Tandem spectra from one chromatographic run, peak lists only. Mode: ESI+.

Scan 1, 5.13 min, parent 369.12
116.99 (50), 137.02 (86), 144.99 (527), 146.00 (39), 149.02 (96), 161.03 (128), 163.01 (39), 175.05 (52), 177.02 (999), 178.03 (78), 219.04 (46), 250.94 (54), 253.07 (139), 285.10 (85)

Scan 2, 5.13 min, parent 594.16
148.99 (62), 149.99 (47), 193.02 (86), 287.04 (999), 288.04 (162), 289.04 (38), 371.15 (47), 451.94 (62), 452.94 (95), 453.94 (66), 461.16 (113), 479.17 (72), 577.13 (269), 578.14 (94)

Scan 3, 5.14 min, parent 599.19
177.03 (92), 287.04 (63), 401.16 (103), 419.17 (224), 420.17 (79), 437.18 (111), 443.15 (123), 461.17 (999), 462.17 (317), 463.17 (116), 479.17 (555), 480.18 (137), 481.18 (85), 521.17 (70)

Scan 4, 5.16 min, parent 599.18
177.02 (122), 275.09 (70), 287.04 (68), 288.04 (143), 293.10 (77), 401.16 (116), 419.17 (241), 437.18 (69), 461.16 (999), 462.17 (197), 463.16 (104), 479.17 (542), 480.18 (114), 521.17 (77)

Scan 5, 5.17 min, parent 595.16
257.13 (48), 287.04 (999), 288.04 (125), 289.04 (75), 337.09 (49), 401.16 (40), 419.17 (122), 443.16 (51), 461.16 (402), 479.17 (159), 519.25 (52), 577.13 (89), 578.13 (53), 592.33 (39)

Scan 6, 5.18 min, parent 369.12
116.99 (77), 136.01 (72), 137.02 (88), 144.99 (624), 146.00 (72), 149.03 (135), 151.04 (68), 161.02 (156), 177.02 (999), 178.03 (67), 225.07 (65), 253.07 (135), 254.07 (53), 285.10 (77)

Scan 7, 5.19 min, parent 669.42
212.90 (19), 230.92 (36), 257.12 (21), 281.08 (18), 304.97 (25), 337.09 (52), 338.11 (22), 529.92 (37), 591.27 (25), 667.33 (34), 669.42 (999)

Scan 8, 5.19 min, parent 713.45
173.06 (29), 307.25 (27), 317.19 (33), 337.09 (54), 360.11 (27), 371.15 (42), 372.15 (27), 374.13 (29), 385.16 (32), 421.23 (51), 422.23 (39), 575.51 (48), 713.45 (999)

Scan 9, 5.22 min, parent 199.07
105.03 (71), 130.02 (33), 131.02 (95), 142.02 (20), 155.03 (23), 156.02 (35), 157.03 (90), 158.04 (102), 182.04 (64), 183.05 (34), 184.04 (999), 185.05 (147), 199.03 (20), 199.07 (914)

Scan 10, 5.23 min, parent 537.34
71.03 (41), 105.03 (30), 135.04 (33), 199.07 (43), 371.15 (46), 385.17 (74), 537.34 (999)

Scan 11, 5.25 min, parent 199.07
105.03 (25), 128.01 (17), 130.03 (24), 131.02 (52), 145.04 (27), 156.02 (49), 157.03 (114), 158.04 (89), 162.01 (18), 182.04 (66), 183.04 (21), 184.04 (999), 185.05 (96), 199.07 (962)

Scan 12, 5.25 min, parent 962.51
135.04 (353), 136.05 (61), 173.07 (67), 209.09 (999), 210.10 (138), 325.16 (296), 326.17 (75), 493.25 (794), 494.26 (344), 610.33 (63), 626.29 (56), 777.41 (274), 778.41 (108), 779.41 (60)

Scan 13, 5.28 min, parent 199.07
103.00 (20), 105.03 (70), 118.94 (18), 128.01 (17), 129.02 (23), 130.03 (28), 131.02 (53), 156.03 (34), 157.03 (97), 158.04 (87), 182.04 (46), 184.04 (919), 185.05 (110), 199.07 (999)

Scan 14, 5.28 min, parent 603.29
119.04 (942), 120.05 (66), 135.08 (65), 144.99 (132), 151.04 (78), 161.02 (67), 175.04 (84), 177.02 (999), 178.03 (185), 219.04 (101), 253.06 (62), 285.09 (260), 295.12 (77), 369.12 (120)

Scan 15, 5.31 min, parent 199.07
105.03 (57), 130.02 (42), 131.02 (105), 142.01 (33), 155.03 (27), 156.02 (33), 157.03 (128), 158.04 (122), 162.01 (25), 182.04 (22), 183.05 (22), 184.05 (999), 185.05 (133), 199.07 (925)

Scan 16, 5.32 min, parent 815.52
133.05 (12), 134.05 (5), 199.07 (9), 291.21 (8), 727.46 (7), 728.46 (6), 815.52 (999)

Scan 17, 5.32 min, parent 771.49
133.05 (9), 385.17 (7), 769.44 (5), 771.49 (999)

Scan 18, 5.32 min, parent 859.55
133.05 (10), 248.19 (6), 287.04 (5), 292.22 (6), 771.49 (5), 772.49 (5), 859.55 (999)

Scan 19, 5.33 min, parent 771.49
771.49 (999)

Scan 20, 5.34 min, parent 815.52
133.05 (8), 247.18 (6), 291.21 (5), 292.22 (6), 727.46 (7), 815.52 (999)

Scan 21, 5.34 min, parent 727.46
292.22 (5), 727.46 (999)

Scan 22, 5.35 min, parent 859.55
89.01 (5), 133.05 (22), 177.08 (7), 248.19 (6), 287.04 (5), 292.22 (7), 771.50 (26), 772.50 (7), 859.55 (999)

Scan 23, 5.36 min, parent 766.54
89.01 (402), 131.03 (156), 133.05 (999), 165.06 (243), 177.08 (583), 221.11 (143), 247.18 (732), 248.19 (167), 291.22 (974), 292.22 (236), 335.24 (208), 683.44 (158), 749.51 (197), 766.53 (543)

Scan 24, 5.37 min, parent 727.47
133.05 (6), 727.47 (999)

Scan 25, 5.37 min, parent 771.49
177.08 (6), 771.49 (999)

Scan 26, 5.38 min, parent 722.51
89.01 (543), 121.02 (195), 133.05 (999), 163.08 (151), 165.06 (216), 177.08 (468), 221.11 (161), 247.18 (921), 248.19 (152), 291.21 (976), 292.22 (312), 335.24 (194), 705.48 (277), 722.51 (501)

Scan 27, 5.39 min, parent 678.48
89.01 (565), 121.02 (186), 133.05 (879), 147.05 (153), 165.06 (240), 177.08 (358), 247.18 (743), 248.19 (140), 273.20 (112), 291.22 (999), 292.22 (182), 335.24 (154), 661.45 (250), 678.48 (300)

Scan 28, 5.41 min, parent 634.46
89.01 (417), 121.02 (303), 133.05 (979), 147.05 (155), 165.06 (310), 177.08 (333), 247.19 (857), 248.19 (248), 291.22 (999), 292.22 (155), 491.28 (148), 617.43 (249), 618.44 (141), 634.46 (221)

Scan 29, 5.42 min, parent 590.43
89.01 (382), 121.02 (278), 133.05 (792), 165.06 (371), 177.08 (229), 209.09 (148), 247.18 (999), 248.19 (189), 291.22 (876), 292.22 (171), 335.25 (151), 447.25 (208), 451.95 (292), 573.40 (159)

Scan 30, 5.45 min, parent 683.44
609.29 (6), 683.44 (999)

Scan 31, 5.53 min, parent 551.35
218.05 (6), 235.07 (11), 251.03 (59), 307.09 (206), 308.10 (25), 358.18 (19), 359.18 (9), 363.16 (381), 364.16 (60), 419.23 (119), 420.23 (25), 475.29 (28), 551.27 (7), 551.35 (999)

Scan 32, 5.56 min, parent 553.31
78.97 (22), 235.08 (35), 251.02 (210), 307.09 (544), 308.10 (101), 363.16 (999), 364.16 (262), 365.16 (30), 381.17 (24), 419.23 (281), 420.23 (83), 475.29 (55), 551.35 (809), 553.36 (41)

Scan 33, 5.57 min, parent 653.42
199.07 (54), 337.09 (110), 338.10 (23), 519.26 (25), 653.32 (22), 653.42 (999)

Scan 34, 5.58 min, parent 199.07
105.02 (53), 130.03 (25), 142.02 (27), 155.03 (27), 156.02 (19), 157.04 (82), 158.04 (82), 182.04 (54), 183.05 (31), 184.04 (999), 185.05 (105), 199.07 (700)

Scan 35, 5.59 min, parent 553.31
251.02 (208), 252.03 (28), 307.09 (542), 308.09 (62), 363.16 (999), 364.16 (202), 365.17 (36), 381.17 (15), 419.23 (293), 420.23 (92), 475.29 (80), 476.29 (19), 551.35 (251), 553.36 (17)

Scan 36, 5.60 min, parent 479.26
156.02 (109), 157.02 (48), 176.04 (38), 184.06 (35), 252.03 (50), 307.09 (33), 308.10 (38), 350.14 (228), 351.14 (36), 364.16 (41), 367.12 (47), 477.31 (999), 479.26 (115), 479.32 (46)

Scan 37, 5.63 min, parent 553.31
251.03 (189), 252.03 (24), 307.09 (539), 308.10 (86), 325.11 (16), 363.16 (999), 364.16 (233), 365.17 (32), 381.17 (24), 419.23 (264), 420.23 (69), 475.29 (71), 476.30 (21), 551.35 (33)

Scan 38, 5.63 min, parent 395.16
95.04 (54), 177.13 (47), 259.22 (51), 319.21 (62), 395.15 (999)

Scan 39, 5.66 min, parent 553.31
78.97 (22), 251.03 (223), 252.03 (22), 307.09 (544), 308.10 (73), 363.16 (999), 364.16 (221), 365.16 (28), 381.17 (20), 419.23 (295), 420.23 (64), 475.29 (68), 476.29 (19), 551.35 (28)

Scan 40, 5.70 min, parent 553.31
251.03 (197), 252.03 (27), 307.09 (486), 308.10 (80), 325.10 (15), 363.16 (999), 364.16 (201), 365.17 (26), 419.23 (240), 420.23 (68), 475.29 (71), 476.29 (24), 551.35 (33), 553.30 (15)

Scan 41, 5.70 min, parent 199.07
105.02 (97), 131.02 (58), 156.03 (27), 157.04 (134), 158.04 (120), 183.04 (29), 184.04 (851), 185.05 (93), 199.07 (999)

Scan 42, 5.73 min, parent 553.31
251.03 (226), 252.03 (21), 307.09 (515), 308.10 (103), 325.10 (18), 363.16 (999), 364.16 (181), 365.17 (33), 419.23 (296), 420.23 (78), 475.29 (56), 476.29 (17), 550.63 (15), 551.35 (23)

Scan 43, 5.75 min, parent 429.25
104.95 (131), 169.09 (108), 188.99 (143), 195.01 (46), 268.98 (59), 273.16 (63), 301.12 (143), 317.12 (212), 347.18 (48), 427.31 (76), 429.25 (999), 429.33 (72)

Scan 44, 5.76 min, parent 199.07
80.00 (26), 105.02 (31), 131.02 (62), 132.03 (31), 145.04 (26), 157.03 (124), 158.04 (65), 184.04 (999), 185.05 (83), 199.07 (780)

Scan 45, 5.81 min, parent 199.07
105.02 (105), 131.02 (129), 157.03 (119), 158.04 (146), 159.04 (34), 182.04 (48), 184.04 (871), 185.05 (113), 199.07 (999)

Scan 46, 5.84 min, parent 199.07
105.03 (95), 131.02 (44), 144.03 (36), 156.03 (43), 157.04 (102), 158.04 (74), 171.05 (38), 182.04 (59), 184.05 (999), 185.05 (129), 199.07 (803)

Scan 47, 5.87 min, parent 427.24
104.95 (90), 148.99 (301), 167.07 (238), 169.09 (56), 170.97 (47), 186.96 (52), 188.98 (284), 301.13 (432), 302.12 (70), 315.11 (398), 316.10 (60), 317.12 (85), 427.24 (999), 427.29 (69)

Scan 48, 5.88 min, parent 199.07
105.03 (72), 131.02 (69), 155.03 (50), 156.02 (65), 157.04 (151), 158.04 (96), 184.05 (999), 185.05 (206), 199.07 (743)

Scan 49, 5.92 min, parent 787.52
228.96 (15), 307.25 (22), 308.25 (14), 427.23 (11), 474.81 (11), 785.49 (12), 787.41 (15), 787.52 (999)

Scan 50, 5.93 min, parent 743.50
307.25 (5), 308.25 (7), 325.19 (7), 337.09 (18), 427.24 (9), 428.24 (6), 429.25 (39), 430.26 (9), 519.24 (7), 551.32 (6), 627.28 (13), 741.45 (6), 741.50 (7), 743.50 (999)

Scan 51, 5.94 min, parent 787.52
307.25 (24), 325.20 (78), 326.21 (17), 381.19 (25), 381.23 (17), 407.21 (18), 427.24 (17), 429.25 (44), 473.30 (31), 699.47 (20), 700.46 (19), 785.44 (29), 785.51 (27), 787.52 (999)

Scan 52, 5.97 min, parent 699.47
197.05 (10), 307.25 (10), 325.20 (19), 326.20 (10), 329.15 (8), 337.09 (9), 353.25 (18), 455.29 (9), 523.47 (8), 697.34 (11), 697.42 (9), 699.37 (8), 699.47 (999), 699.55 (11)

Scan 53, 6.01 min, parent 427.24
127.07 (304), 170.97 (164), 188.99 (371), 209.05 (59), 223.07 (110), 301.12 (999), 302.13 (251), 303.13 (52), 309.26 (75), 315.10 (121), 316.11 (78), 317.12 (297), 425.28 (95), 427.24 (735)

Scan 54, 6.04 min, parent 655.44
325.20 (23), 337.09 (27), 393.08 (18), 419.11 (34), 437.12 (24), 451.11 (17), 519.26 (28), 525.18 (29), 581.24 (121), 582.25 (38), 637.31 (80), 638.30 (26), 655.35 (21), 655.44 (999)

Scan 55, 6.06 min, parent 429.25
104.95 (66), 167.07 (146), 169.09 (83), 186.97 (68), 188.99 (220), 301.12 (452), 302.13 (64), 315.10 (383), 316.11 (77), 317.12 (644), 318.13 (129), 427.24 (445), 429.25 (999)

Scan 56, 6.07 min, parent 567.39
104.95 (19), 119.04 (105), 144.99 (25), 145.07 (16), 163.04 (16), 177.03 (19), 178.03 (19), 181.06 (19), 184.86 (39), 224.88 (16), 289.13 (19), 325.20 (53), 567.31 (19), 567.38 (999)

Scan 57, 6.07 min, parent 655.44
147.08 (17), 325.20 (27), 337.01 (26), 393.08 (49), 419.11 (20), 437.12 (16), 525.17 (43), 526.18 (27), 581.24 (272), 582.25 (70), 583.24 (21), 637.31 (163), 638.30 (61), 655.44 (999)

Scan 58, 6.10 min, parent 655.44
199.07 (43), 325.19 (65), 337.09 (30), 393.08 (33), 419.11 (70), 437.12 (90), 451.10 (46), 559.48 (38), 581.24 (122), 582.24 (89), 637.31 (62), 652.48 (31), 653.43 (42), 655.44 (999)

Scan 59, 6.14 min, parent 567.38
119.04 (85), 184.86 (216), 186.97 (51), 266.87 (88), 269.85 (50), 282.26 (77), 285.09 (43), 288.12 (43), 310.31 (57), 325.20 (198), 567.38 (999)

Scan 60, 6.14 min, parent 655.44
184.86 (70), 325.20 (163), 326.20 (74), 337.09 (59), 339.10 (57), 346.78 (65), 419.11 (64), 437.13 (77), 525.17 (81), 581.24 (233), 582.24 (103), 637.31 (182), 638.30 (119), 655.44 (999)

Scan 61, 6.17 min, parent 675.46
184.86 (69), 257.20 (41), 284.79 (62), 337.09 (150), 365.13 (105), 519.26 (105), 675.47 (999)

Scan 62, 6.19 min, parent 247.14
107.02 (102), 124.05 (999), 125.05 (73), 148.05 (177), 165.08 (81), 166.08 (52), 189.09 (52)

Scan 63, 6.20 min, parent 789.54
293.15 (9), 293.18 (8), 301.20 (10), 309.26 (15), 310.27 (13), 346.78 (8), 446.71 (9), 537.49 (7), 787.52 (9), 789.54 (999), 789.70 (7)

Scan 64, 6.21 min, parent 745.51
309.27 (10), 310.27 (8), 346.78 (7), 745.51 (999), 745.71 (6)

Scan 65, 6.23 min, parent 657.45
184.86 (7), 519.26 (5), 657.45 (999)

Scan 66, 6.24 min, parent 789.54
184.04 (29), 237.08 (26), 310.26 (23), 789.54 (999)

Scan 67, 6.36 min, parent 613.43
184.86 (18), 197.06 (12), 226.85 (12), 266.88 (15), 308.86 (10), 312.28 (12), 337.09 (18), 346.77 (18), 611.42 (15), 613.43 (999)

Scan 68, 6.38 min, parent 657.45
184.86 (57), 186.96 (22), 266.87 (19), 267.87 (23), 326.84 (17), 337.09 (22), 346.78 (34), 429.22 (26), 657.45 (999)

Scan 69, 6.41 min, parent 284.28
116.06 (24), 130.08 (30), 144.10 (21), 152.98 (23), 282.28 (20), 284.28 (999)

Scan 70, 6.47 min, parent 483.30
170.97 (51), 183.14 (85), 184.86 (264), 186.97 (56), 188.99 (134), 209.05 (63), 223.14 (125), 295.13 (53), 301.12 (227), 346.78 (89), 371.17 (244), 481.26 (70), 481.35 (68), 483.30 (999)

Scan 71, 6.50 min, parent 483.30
183.14 (167), 184.86 (405), 185.86 (89), 188.99 (187), 204.89 (62), 223.14 (212), 266.87 (54), 301.12 (246), 302.14 (63), 346.78 (107), 371.17 (270), 372.18 (167), 481.25 (60), 483.30 (999)

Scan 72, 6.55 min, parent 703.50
184.86 (35), 284.79 (18), 301.12 (24), 329.14 (18), 346.77 (27), 411.14 (34), 511.21 (65), 512.22 (26), 524.47 (25), 563.50 (38), 699.98 (48), 700.49 (69), 701.53 (17), 703.50 (999)

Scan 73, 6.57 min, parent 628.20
184.86 (255), 223.04 (471), 225.02 (165), 284.99 (318), 286.99 (134), 299.04 (489), 301.04 (162), 355.06 (999), 356.06 (403), 357.06 (265), 359.02 (322), 371.09 (212), 373.08 (140), 547.29 (134)

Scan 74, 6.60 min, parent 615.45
100.96 (14), 184.86 (22), 185.86 (11), 197.05 (14), 335.20 (32), 337.09 (26), 346.78 (21), 539.32 (12), 613.45 (20), 615.35 (13), 615.45 (999), 615.58 (85)

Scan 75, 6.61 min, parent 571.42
137.06 (21), 177.03 (41), 184.86 (110), 266.87 (25), 284.80 (27), 346.77 (28), 497.27 (50), 569.40 (41), 569.45 (39), 571.32 (25), 571.42 (999)

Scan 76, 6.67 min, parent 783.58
281.15 (12), 301.13 (52), 302.13 (11), 393.29 (999), 394.29 (240), 395.29 (33), 413.26 (599), 414.26 (166), 415.26 (26)

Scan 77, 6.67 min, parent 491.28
170.97 (26), 188.99 (58), 301.12 (234), 302.13 (39), 413.26 (999), 414.26 (282), 415.26 (31)

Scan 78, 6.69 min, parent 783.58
301.12 (46), 393.29 (999), 394.29 (259), 395.30 (39), 413.26 (616), 414.26 (149), 415.27 (27)

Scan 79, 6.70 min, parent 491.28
170.97 (26), 188.99 (69), 301.12 (278), 302.13 (44), 413.26 (999), 414.26 (285), 415.26 (52)

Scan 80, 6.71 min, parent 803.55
188.99 (14), 301.12 (110), 302.13 (19), 413.26 (999), 413.53 (11), 413.84 (10), 414.26 (324), 415.26 (50), 431.27 (11)

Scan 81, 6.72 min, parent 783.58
281.15 (12), 301.12 (39), 393.29 (999), 394.29 (244), 395.29 (31), 413.26 (575), 414.26 (170), 415.26 (23)

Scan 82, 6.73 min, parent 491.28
170.97 (29), 188.99 (64), 301.12 (258), 302.13 (63), 413.26 (999), 414.26 (278), 415.26 (38)

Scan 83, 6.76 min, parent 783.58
301.12 (43), 393.29 (999), 394.29 (230), 395.29 (35), 413.26 (568), 414.26 (153), 415.27 (26)

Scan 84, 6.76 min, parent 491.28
170.97 (30), 188.99 (77), 301.12 (279), 302.13 (54), 413.26 (999), 414.26 (294), 415.26 (42)

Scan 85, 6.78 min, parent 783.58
281.15 (21), 301.12 (40), 393.29 (999), 394.29 (249), 395.30 (38), 413.26 (606), 414.26 (150), 415.26 (29)

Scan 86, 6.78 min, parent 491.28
170.97 (18), 188.99 (69), 301.12 (243), 302.13 (36), 413.26 (999), 414.26 (275), 415.27 (46)

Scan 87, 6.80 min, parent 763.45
104.95 (17), 251.10 (18), 353.12 (28), 393.29 (302), 394.29 (101), 395.29 (22), 413.26 (71), 685.44 (999), 686.21 (18), 686.44 (536), 687.44 (157), 688.45 (18)

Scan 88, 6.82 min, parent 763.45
281.15 (17), 393.29 (559), 394.29 (150), 395.30 (17), 413.26 (56), 685.44 (999), 686.44 (453), 687.44 (86), 763.52 (28)

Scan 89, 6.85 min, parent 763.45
184.86 (18), 209.91 (15), 393.29 (111), 394.29 (35), 413.26 (40), 414.26 (29), 421.13 (20), 685.32 (14), 685.44 (999), 686.44 (472), 687.45 (79), 688.44 (14), 703.45 (22)

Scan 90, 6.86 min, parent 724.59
176.98 (37), 184.86 (48), 204.89 (42), 301.13 (78), 337.09 (844), 338.09 (72), 413.26 (615), 414.26 (179), 585.48 (39), 685.44 (999), 686.44 (377), 687.45 (88), 721.53 (58), 722.39 (45)

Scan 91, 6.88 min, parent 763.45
100.07 (16), 107.92 (24), 184.86 (20), 244.93 (18), 284.80 (35), 302.81 (19), 393.29 (29), 421.12 (19), 519.27 (21), 685.44 (999), 686.44 (502), 687.45 (141), 703.46 (27), 707.18 (19)

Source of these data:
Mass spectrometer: impact HD
Run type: standard
Material: chemical mixture standard (5 uM)
Data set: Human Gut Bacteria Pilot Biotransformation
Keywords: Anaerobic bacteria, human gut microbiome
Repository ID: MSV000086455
